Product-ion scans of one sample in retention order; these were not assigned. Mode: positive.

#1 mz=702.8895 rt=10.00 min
160.973	12
164.068	12
226.952	100
237.107	11
294.934	26
316.924	11
362.927	18
430.910	12
467.236	11
699.557	11

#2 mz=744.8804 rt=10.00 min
158.969	28
200.950	100
226.952	40
294.867	32
294.937	45
336.929	36
362.922	25
437.176	20
472.918	20
472.928	27

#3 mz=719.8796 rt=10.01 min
158.964	25
174.957	25
200.949	19
204.043	28
226.953	100
243.910	20
243.941	43
310.933	20
379.910	30
380.936	35

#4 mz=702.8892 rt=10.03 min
158.967	18
226.953	100
227.951	14
272.978	10
294.945	10
295.942	20
326.891	9
362.930	21
430.914	16
474.389	10

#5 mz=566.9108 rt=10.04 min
90.979	10
111.074	11
158.965	75
160.971	11
185.134	12
226.953	100
227.965	11
228.951	16
339.169	11
421.210	11

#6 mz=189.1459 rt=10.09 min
110.093	16
116.063	15
134.095	100
135.100	26
145.086	16
148.110	15
149.118	63
150.122	16
157.080	15
173.111	17

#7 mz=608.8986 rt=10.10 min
200.952	100
201.952	16
216.916	14
226.951	22
268.935	25
270.988	14
299.301	16
336.926	29
605.389	14
607.379	16

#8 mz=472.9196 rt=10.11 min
132.989	24
135.001	22
151.964	22
158.963	39
200.950	100
294.941	20
329.169	20
336.928	41
471.217	20
471.333	41

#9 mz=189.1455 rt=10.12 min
122.096	14
134.095	100
146.098	14
148.110	13
149.119	62
149.192	15
150.121	22
159.094	17
160.109	14
173.109	13

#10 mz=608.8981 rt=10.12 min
200.952	100
264.927	18
265.962	22
336.926	18
367.131	18
369.285	19
430.909	17
456.860	18
490.294	19
504.393	17

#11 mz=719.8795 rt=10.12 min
107.965	25
200.948	21
204.047	24
226.952	100
241.014	21
242.933	22
311.923	30
365.132	22
378.904	27
500.860	22

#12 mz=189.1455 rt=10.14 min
118.967	16
122.100	17
134.098	100
135.107	14
149.119	55
151.129	16
152.114	13
161.119	14
173.115	19
174.113	26

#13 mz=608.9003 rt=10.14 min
135.004	20
139.043	13
158.967	24
200.951	100
268.936	13
269.953	14
335.144	12
510.830	12
587.487	15
606.357	12

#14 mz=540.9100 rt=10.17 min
129.989	10
158.973	10
200.953	100
220.097	11
226.949	10
280.905	10
298.913	10
305.215	10
352.872	10
539.371	11

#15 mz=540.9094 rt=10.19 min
135.001	18
173.077	16
197.972	15
200.951	100
226.951	27
262.907	18
321.300	15
336.931	18
465.220	15
539.328	16

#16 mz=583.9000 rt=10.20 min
155.041	14
226.953	100
227.953	22
243.941	49
308.893	14
362.920	14
379.920	32
469.376	15
580.349	15
582.326	14

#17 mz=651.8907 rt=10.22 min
174.954	20
226.949	100
242.943	28
243.947	32
294.938	26
336.927	20
379.915	21
425.280	22
578.164	21
649.441	31

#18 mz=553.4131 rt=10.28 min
216.919	19
226.954	23
253.108	18
254.100	20
284.848	22
291.120	20
312.240	20
313.182	100
314.189	27
551.635	31

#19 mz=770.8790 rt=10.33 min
158.961	16
184.070	17
226.954	100
294.942	33
362.929	35
364.918	9
430.908	9
559.790	9
623.759	9
718.823	10

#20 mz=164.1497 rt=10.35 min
91.054	7
120.080	22
121.088	12
133.093	5
134.096	76
135.103	100
136.108	7
148.111	30
149.120	23
150.123	5

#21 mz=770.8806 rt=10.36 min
158.967	24
226.951	100
227.951	15
294.938	29
311.949	16
362.926	42
384.848	13
430.922	18
591.396	14
767.709	14

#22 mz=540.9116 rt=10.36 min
124.048	13
132.987	13
182.083	13
200.952	100
215.109	13
268.962	13
270.978	15
338.164	15
538.585	14
539.345	13

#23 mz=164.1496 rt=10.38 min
106.063	6
120.080	13
121.087	8
134.097	100
135.104	84
136.109	18
146.094	7
148.111	25
149.120	33
162.129	8

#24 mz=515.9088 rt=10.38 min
137.062	13
158.967	32
184.992	17
193.077	14
226.953	100
227.958	17
243.943	40
244.852	13
310.169	17
378.329	13

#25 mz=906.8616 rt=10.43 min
158.967	33
200.954	29
226.947	39
268.958	26
362.917	54
430.907	100
498.900	60
499.907	27
566.876	37
634.882	34

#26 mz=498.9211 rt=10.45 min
158.963	100
184.889	11
204.975	11
226.949	75
227.033	11
227.952	11
244.065	11
315.194	11
433.306	15
439.255	11

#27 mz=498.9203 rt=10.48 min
90.972	10
158.963	100
183.059	9
226.951	31
287.133	9
294.936	9
296.951	9
367.205	9
394.255	11
497.309	11

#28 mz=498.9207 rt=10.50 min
158.964	100
159.967	9
181.085	8
182.908	8
226.950	45
263.983	8
295.078	10
315.154	8
329.206	8
496.329	9

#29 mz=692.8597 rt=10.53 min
159.962	19
200.953	45
216.920	72
217.927	20
226.956	100
329.240	18
353.917	20
378.926	18
420.880	28
488.765	17

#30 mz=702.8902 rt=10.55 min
158.966	21
179.101	10
215.040	9
226.951	100
294.944	29
362.926	19
363.938	13
413.262	8
554.376	10
569.377	9

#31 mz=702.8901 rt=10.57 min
158.966	24
226.951	100
294.942	21
305.229	11
311.183	10
362.927	28
393.300	9
430.920	11
640.734	9
699.542	9

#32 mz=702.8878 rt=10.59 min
158.965	22
165.128	8
200.955	10
226.953	100
294.940	8
311.187	8
362.924	28
368.879	7
430.913	20
457.294	9

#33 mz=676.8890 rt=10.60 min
200.955	62
226.951	30
336.928	100
349.200	19
378.230	17
404.917	37
430.915	23
472.904	34
498.911	22
641.930	20

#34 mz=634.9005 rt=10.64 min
158.964	21
226.949	100
236.928	5
283.253	5
294.935	12
391.283	6
482.266	5
569.401	5
607.256	6
634.904	6

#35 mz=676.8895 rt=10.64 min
158.960	31
200.952	48
226.952	35
336.926	100
404.909	45
410.899	18
433.333	19
447.827	20
472.897	44
587.498	19

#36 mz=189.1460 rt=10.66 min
100.953	9
117.055	9
129.963	9
134.095	100
134.118	12
135.099	9
149.119	70
150.124	16
160.112	9
174.126	19

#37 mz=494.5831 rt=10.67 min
158.962	100
197.101	67
250.151	84
254.142	68
264.160	70
357.140	93
425.230	78
435.215	69
476.297	77
492.313	66

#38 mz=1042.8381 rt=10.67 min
158.963	16
226.950	100
268.955	16
321.159	14
362.926	20
430.914	25
498.903	29
566.888	35
937.208	18
975.884	19

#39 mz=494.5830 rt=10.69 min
135.002	91
206.040	88
288.164	90
293.140	100
310.899	72
381.289	75
406.265	85
422.882	74
455.329	74
491.276	88

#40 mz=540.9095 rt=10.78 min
129.984	18
133.086	17
200.951	100
202.956	18
263.259	23
268.940	16
282.265	15
298.915	15
336.919	17
483.317	16

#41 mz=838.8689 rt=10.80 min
226.950	100
227.952	16
294.942	15
362.925	31
363.930	13
368.896	11
430.920	33
439.153	14
498.899	13
515.915	11

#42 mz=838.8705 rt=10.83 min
158.961	19
226.950	100
294.941	28
303.909	11
357.101	11
362.926	63
430.914	67
485.899	11
498.901	23
566.893	17

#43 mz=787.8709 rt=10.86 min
135.006	24
158.962	31
226.953	100
243.943	42
362.933	42
378.910	36
379.920	41
430.913	31
446.909	27
447.899	31

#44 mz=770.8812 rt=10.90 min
133.978	7
158.968	7
226.953	100
294.942	22
335.279	7
362.928	34
404.914	9
422.880	7
430.909	19
498.903	8

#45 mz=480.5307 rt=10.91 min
158.962	55
193.124	72
256.253	100
267.119	51
274.142	51
284.299	77
293.130	52
295.147	51
350.967	98
367.163	50

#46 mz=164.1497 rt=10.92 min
106.067	9
120.080	20
121.089	14
134.096	93
135.105	100
136.109	24
147.096	7
148.112	23
149.120	38
150.124	9

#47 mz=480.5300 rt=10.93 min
147.983	67
189.018	61
193.089	55
228.232	56
230.057	69
256.265	100
283.316	60
323.220	65
397.341	58
416.221	80

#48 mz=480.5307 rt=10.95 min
123.116	64
128.956	100
166.098	75
229.238	86
263.137	63
277.110	71
307.116	63
334.227	65
396.420	63
478.496	64

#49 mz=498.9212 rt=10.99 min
90.977	8
158.965	100
218.041	8
226.952	42
241.157	8
250.852	8
294.933	19
363.171	8
410.790	8
495.568	9

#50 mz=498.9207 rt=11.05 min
90.975	9
158.965	100
160.969	9
195.096	9
226.953	88
241.121	9
275.083	10
307.181	10
438.294	11
496.594	13

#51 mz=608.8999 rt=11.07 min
107.966	12
132.988	12
158.967	14
199.134	12
200.951	100
201.198	13
201.955	18
226.954	20
311.927	12
336.927	27

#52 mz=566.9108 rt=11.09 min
158.963	30
158.991	7
226.951	100
228.959	7
294.933	12
298.347	8
362.929	10
434.896	7
563.358	8
565.261	7

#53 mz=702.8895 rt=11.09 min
148.934	4
158.963	18
226.951	100
294.944	6
298.918	5
348.182	5
362.923	16
363.920	4
364.930	4
430.910	10

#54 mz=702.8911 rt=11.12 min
158.958	18
226.950	100
229.735	6
292.937	6
294.934	26
294.974	6
362.922	24
382.939	6
430.922	11
462.885	6

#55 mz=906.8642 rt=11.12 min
226.947	86
235.099	23
294.938	39
362.927	68
430.912	100
498.898	54
499.892	23
566.879	23
634.868	31
708.806	28

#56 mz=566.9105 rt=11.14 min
158.963	90
160.970	5
181.085	5
226.952	100
227.956	12
228.957	5
294.193	7
294.939	7
346.310	5
526.865	6

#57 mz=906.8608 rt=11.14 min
216.928	20
226.952	56
294.945	15
362.927	100
430.913	97
498.899	67
499.894	21
530.892	21
566.891	34
634.871	26

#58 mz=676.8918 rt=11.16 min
135.005	12
200.952	100
201.950	11
226.950	33
268.937	16
268.961	16
270.980	19
294.941	12
336.927	48
608.851	12

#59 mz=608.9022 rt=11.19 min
140.959	13
158.961	12
200.953	100
226.951	26
228.950	13
246.124	15
268.941	16
336.923	29
437.208	16
576.903	14

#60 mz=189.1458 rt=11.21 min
100.957	11
133.078	11
134.096	100
135.097	24
148.115	13
149.116	50
159.092	24
160.115	10
161.109	10
175.128	14

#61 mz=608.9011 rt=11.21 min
132.990	13
135.011	12
200.953	100
226.953	25
250.146	13
265.964	17
267.060	11
294.939	20
336.927	22
439.212	11

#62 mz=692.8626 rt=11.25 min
158.982	70
200.980	42
216.945	58
226.977	100
243.976	20
294.977	23
336.964	30
352.941	26
404.950	23
409.213	18

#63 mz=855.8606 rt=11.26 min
226.979	100
310.939	20
352.941	30
362.971	31
378.957	32
447.983	24
514.940	26
515.959	20
540.960	22
566.963	27

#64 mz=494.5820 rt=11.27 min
133.003	40
158.983	100
232.086	42
271.124	40
289.206	47
293.126	62
325.245	52
363.327	42
381.356	42
435.273	49

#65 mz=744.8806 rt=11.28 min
200.952	53
216.925	26
226.951	70
265.963	20
270.993	19
336.926	100
362.910	16
404.913	61
430.912	16
556.850	15

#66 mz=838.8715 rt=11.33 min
173.080	12
226.951	100
294.934	17
295.944	14
362.925	76
365.191	13
430.917	49
431.913	14
498.907	27
683.824	15

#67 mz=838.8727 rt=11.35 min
158.964	16
226.952	100
242.005	11
294.943	32
299.007	13
362.928	73
430.915	98
498.904	29
566.885	15
611.235	13

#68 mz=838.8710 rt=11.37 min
226.952	96
243.947	15
294.941	43
362.929	100
430.916	77
432.919	17
498.902	34
499.929	15
627.799	14
836.779	16

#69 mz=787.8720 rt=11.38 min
158.961	25
226.951	100
242.921	28
294.940	32
362.929	27
379.908	26
404.914	30
446.905	33
472.894	28
515.913	24

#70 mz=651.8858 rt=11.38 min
200.959	18
226.950	100
240.920	20
243.942	50
323.216	17
394.889	20
446.901	20
447.907	16
540.864	18
567.361	17

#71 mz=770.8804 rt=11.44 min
107.963	7
200.952	7
226.950	100
294.937	14
362.924	61
363.929	14
364.934	14
384.909	7
404.917	8
430.912	39

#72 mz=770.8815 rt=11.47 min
158.965	24
226.950	100
227.958	17
294.938	45
362.924	99
422.874	11
430.916	33
498.899	13
523.413	13
530.861	10

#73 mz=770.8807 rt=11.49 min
158.962	15
226.949	100
294.937	20
327.010	6
362.925	31
379.912	6
430.914	35
498.897	15
566.883	9
677.856	6

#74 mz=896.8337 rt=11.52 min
158.964	32
200.951	33
218.911	36
226.951	100
352.902	29
420.889	27
422.878	32
488.873	25
556.860	29
639.044	23

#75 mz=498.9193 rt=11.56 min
90.975	15
158.964	100
226.950	78
227.961	12
230.920	10
240.057	9
294.943	13
363.325	12
497.190	12
497.415	11

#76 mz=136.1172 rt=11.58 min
93.070	3
104.049	5
106.064	20
107.068	3
115.054	3
118.063	4
120.080	45
121.088	100
122.091	6
134.096	9

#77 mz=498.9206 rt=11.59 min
139.068	8
158.963	100
181.083	9
197.076	15
226.951	70
254.975	10
287.126	9
294.935	14
323.158	8
497.309	8

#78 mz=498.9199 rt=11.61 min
90.976	9
134.998	6
158.963	100
159.967	8
162.022	6
226.953	48
361.231	7
371.165	7
496.581	6
497.291	8

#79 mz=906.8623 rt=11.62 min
158.964	24
226.953	100
294.941	19
362.928	71
430.913	83
431.915	24
498.903	70
566.889	20
634.875	20
770.875	19

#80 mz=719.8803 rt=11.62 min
158.965	52
180.082	22
226.952	100
242.926	25
243.945	42
296.930	18
310.915	26
362.919	30
378.925	35
379.916	33

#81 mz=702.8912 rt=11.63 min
159.976	5
226.950	100
294.939	32
322.963	5
362.925	19
422.870	5
430.917	6
506.935	5
699.566	6
700.998	6

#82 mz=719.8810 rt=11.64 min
175.950	15
226.952	100
227.955	18
243.940	33
310.921	18
312.924	15
362.935	16
378.910	24
404.923	18
502.893	18

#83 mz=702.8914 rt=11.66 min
136.103	6
150.127	7
158.961	27
218.916	6
226.951	100
228.955	9
294.942	20
362.924	27
430.913	8
498.912	8

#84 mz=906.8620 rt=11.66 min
158.962	29
226.949	88
294.934	23
362.926	62
430.912	100
498.897	64
499.911	29
566.883	46
634.876	25
760.820	30

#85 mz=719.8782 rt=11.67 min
177.057	14
200.956	13
226.950	100
227.954	13
327.924	12
329.230	12
330.890	13
379.910	15
413.275	16
447.896	13

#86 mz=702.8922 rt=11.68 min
158.963	10
190.923	7
226.953	100
294.937	22
362.926	27
430.915	9
431.927	7
432.918	7
501.904	8
515.464	6

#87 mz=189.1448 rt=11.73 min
110.108	14
121.095	14
129.966	16
134.096	100
146.095	14
148.112	33
149.119	73
150.123	25
172.103	14
174.121	19

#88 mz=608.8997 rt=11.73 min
158.970	17
197.977	16
200.951	100
226.953	54
268.946	14
336.925	44
355.067	26
393.295	14
458.862	14
537.388	15

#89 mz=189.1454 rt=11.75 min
91.054	13
94.076	13
132.075	25
133.088	14
134.096	100
135.101	13
149.118	84
160.109	23
172.113	16
174.125	36

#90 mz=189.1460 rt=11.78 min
134.098	100
134.121	16
135.054	17
145.074	15
149.118	77
150.122	37
159.087	20
161.117	30
173.110	21
174.124	29

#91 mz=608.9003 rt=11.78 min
200.953	50
265.962	26
269.980	14
270.976	24
282.154	14
336.928	100
350.256	11
404.918	22
468.307	15
472.897	17

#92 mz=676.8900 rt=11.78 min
135.003	34
200.953	100
226.949	28
265.962	22
270.971	19
336.929	53
336.987	20
404.915	54
441.217	17
446.878	17

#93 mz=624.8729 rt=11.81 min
148.936	19
200.955	61
216.924	48
218.926	30
226.951	100
294.941	23
353.090	20
355.071	19
449.226	21
489.188	22

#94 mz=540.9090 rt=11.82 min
130.992	14
135.004	15
158.965	15
159.968	15
200.954	100
208.889	15
226.946	19
251.143	18
269.138	14
407.221	15

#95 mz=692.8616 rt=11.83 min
129.985	17
158.967	26
216.925	49
226.954	100
227.956	24
345.140	18
362.927	17
421.133	19
422.897	17
502.897	16

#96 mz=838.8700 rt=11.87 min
158.964	13
226.953	85
294.938	39
326.897	13
362.928	100
430.915	67
498.907	23
502.784	13
566.906	14
567.896	13

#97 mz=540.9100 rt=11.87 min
135.003	14
158.964	14
200.953	100
226.950	20
265.966	25
268.962	15
336.928	42
338.926	13
404.913	27
430.919	13

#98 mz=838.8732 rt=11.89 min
158.961	52
173.078	34
226.951	99
294.944	67
311.937	28
362.930	69
430.914	100
498.902	53
566.891	38
702.840	29

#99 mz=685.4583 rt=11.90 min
134.998	61
192.928	75
200.956	73
216.925	63
226.950	100
313.158	61
343.130	67
347.130	81
621.325	68
656.301	72

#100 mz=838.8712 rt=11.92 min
90.977	10
173.076	24
226.952	100
294.939	28
362.928	64
430.916	60
432.941	15
497.917	13
498.899	35
566.885	17

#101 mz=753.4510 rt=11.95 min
158.967	35
243.941	20
268.943	20
488.877	21
685.432	100
686.446	51
687.439	24
709.372	67
711.374	27
712.364	25

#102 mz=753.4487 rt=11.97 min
216.920	15
226.949	11
685.433	100
686.429	65
687.440	13
688.446	13
709.371	23
710.383	16
711.392	17
712.357	16

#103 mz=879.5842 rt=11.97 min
200.951	9
215.127	10
216.927	11
217.104	100
218.111	8
226.955	12
336.934	9
401.941	14
404.921	10
472.904	14

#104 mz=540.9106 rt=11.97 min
129.098	18
130.991	22
135.001	15
200.952	100
224.974	14
226.947	21
268.937	15
312.194	14
365.304	13
420.820	17

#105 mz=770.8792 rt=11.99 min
158.965	10
226.953	100
294.941	34
311.011	13
362.930	46
430.914	51
449.922	9
498.899	14
558.861	9
566.882	9

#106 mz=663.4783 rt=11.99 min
226.959	32
394.888	29
420.887	26
495.272	60
551.328	100
552.335	48
553.407	26
607.391	40
608.395	33
661.470	29

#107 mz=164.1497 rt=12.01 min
120.080	33
121.089	9
122.097	5
123.100	5
134.096	100
135.104	80
136.108	9
148.111	15
149.119	14
150.121	5

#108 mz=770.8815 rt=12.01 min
158.962	32
226.954	100
227.955	16
294.935	23
362.929	63
379.934	13
430.914	54
498.908	32
566.915	17
598.840	12

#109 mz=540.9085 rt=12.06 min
123.038	18
129.985	18
135.006	18
158.961	27
200.950	100
244.138	16
269.962	16
307.021	15
481.123	15
539.320	18

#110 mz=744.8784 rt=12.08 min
158.963	26
200.951	100
226.953	69
271.978	17
294.937	18
336.928	72
378.337	17
404.917	21
430.908	24
443.943	16

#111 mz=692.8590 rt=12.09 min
200.956	21
216.925	51
218.922	24
226.952	100
294.850	15
309.976	15
321.176	18
336.920	16
352.905	30
360.850	15

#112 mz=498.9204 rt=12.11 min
120.988	9
158.965	100
159.980	8
160.970	8
226.952	71
230.930	9
267.032	8
294.930	16
298.918	9
497.337	9

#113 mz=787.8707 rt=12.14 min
200.951	22
226.949	100
243.942	25
311.927	23
378.916	20
379.918	30
404.911	23
430.906	23
447.897	53
777.818	17

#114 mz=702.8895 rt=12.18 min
158.961	28
226.950	100
242.924	6
294.938	20
303.145	7
352.915	6
362.925	36
389.196	6
404.911	6
430.912	26

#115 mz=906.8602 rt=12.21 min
158.963	27
226.951	74
294.934	13
336.929	18
362.925	51
430.911	100
431.915	21
432.916	14
498.898	56
566.886	25

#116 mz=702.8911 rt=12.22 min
158.962	12
226.950	100
230.992	6
294.938	19
343.992	5
362.928	39
364.928	8
369.205	5
430.915	17
498.911	6

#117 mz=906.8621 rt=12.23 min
226.949	100
242.923	17
294.934	36
362.923	81
420.879	18
430.912	100
498.904	38
499.911	19
566.880	59
634.878	19

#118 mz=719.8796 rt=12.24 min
199.169	28
226.951	100
243.939	49
294.940	50
310.926	36
379.901	20
393.298	23
447.900	35
454.099	21
515.774	20

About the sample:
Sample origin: Acropora yongei
Mass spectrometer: maXis
Run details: material: coral tissue extract; extract: 70% methanol; method: C18 UPLC, positive ESI, maXis Q-TOF
Project: Coral response to environmental and endogenous stimuli
